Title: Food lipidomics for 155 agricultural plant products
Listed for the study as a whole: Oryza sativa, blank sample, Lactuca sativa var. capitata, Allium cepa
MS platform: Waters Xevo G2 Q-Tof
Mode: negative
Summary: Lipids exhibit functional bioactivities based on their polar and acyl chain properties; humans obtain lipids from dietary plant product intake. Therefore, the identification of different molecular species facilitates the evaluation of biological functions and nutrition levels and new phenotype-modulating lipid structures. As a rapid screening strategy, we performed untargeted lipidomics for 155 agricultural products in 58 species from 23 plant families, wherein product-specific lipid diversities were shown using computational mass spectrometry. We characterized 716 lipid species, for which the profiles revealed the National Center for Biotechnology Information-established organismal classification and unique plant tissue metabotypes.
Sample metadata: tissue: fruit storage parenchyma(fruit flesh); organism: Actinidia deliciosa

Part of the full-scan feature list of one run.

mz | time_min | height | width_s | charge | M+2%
288.760 | 9.26 | 1.0e2 | 2 | - | -
146.963 | 9.27 | 2.5e2 | 1 | - | -
697.476 | 9.27 | 1.7e2 | 3 | - | -
695.467 | 9.28 | 3.1e2 | 2 | - | -
142.887 | 9.28 | 1.4e2 | 2 | - | -
219.843 | 9.28 | 3.2e2 | 1 | - | -
693.457 | 9.28 | 1.9e2 | 3 | - | -
119.947 | 9.28 | 1.0e2 | 4 | - | -
322.715 | 9.29 | 3.9e2 | 2 | - | -
148.050 | 9.29 | 1.2e2 | 2 | - | -
320.719 | 9.30 | 3.8e2 | 3 | - | -
123.054 | 9.30 | 2.2e2 | 1 | - | -
697.494 | 9.30 | 3.3e2 | 1 | - | -
669.444 | 9.30 | 3.0e2 | 1 | - | -
111.011 | 9.30 | 2.3e2 | 3 | - | -
432.630 | 9.30 | 1.4e2 | 2 | - | -
243.954 | 9.30 | 1.3e2 | 2 | - | -
124.055 | 9.31 | 1.6e2 | 2 | - | -
120.056 | 9.31 | 1.0e2 | 2 | - | -
219.847 | 9.31 | 2.3e2 | 1 | - | -
199.803 | 9.31 | 2.7e2 | 4 | - | -
101.932 | 9.31 | 1.6e2 | 3 | - | -
195.811 | 9.32 | 3.0e2 | 3 | - | -
133.010 | 9.32 | 2.0e2 | 3 | - | -
142.881 | 9.33 | 3.6e2 | 6 | - | -
134.036 | 9.33 | 1.5e2 | 1 | - | -
146.968 | 9.33 | 4.9e2 | 2 | - | -
185.913 | 9.33 | 2.3e2 | 2 | - | -
197.809 | 9.33 | 4.1e2 | 3 | - | -
134.893 | 9.33 | 1.1e2 | 3 | - | -
136.050 | 9.35 | 3.2e2 | 1 | - | -
139.005 | 9.35 | 1.9e2 | 2 | - | -
672.474 | 9.36 | 1.4e2 | 2 | - | -
221.844 | 9.36 | 1.8e2 | 2 | - | -
101.933 | 9.36 | 1.4e2 | 2 | - | -
148.051 | 9.37 | 3.1e2 | 1 | - | -
224.894 | 9.37 | 1.2e2 | 4 | - | -
129.016 | 9.37 | 1.2e2 | 1 | - | -
159.975 | 9.38 | 1.9e2 | 1 | - | -
177.859 | 9.38 | 1.3e2 | 3 | - | -
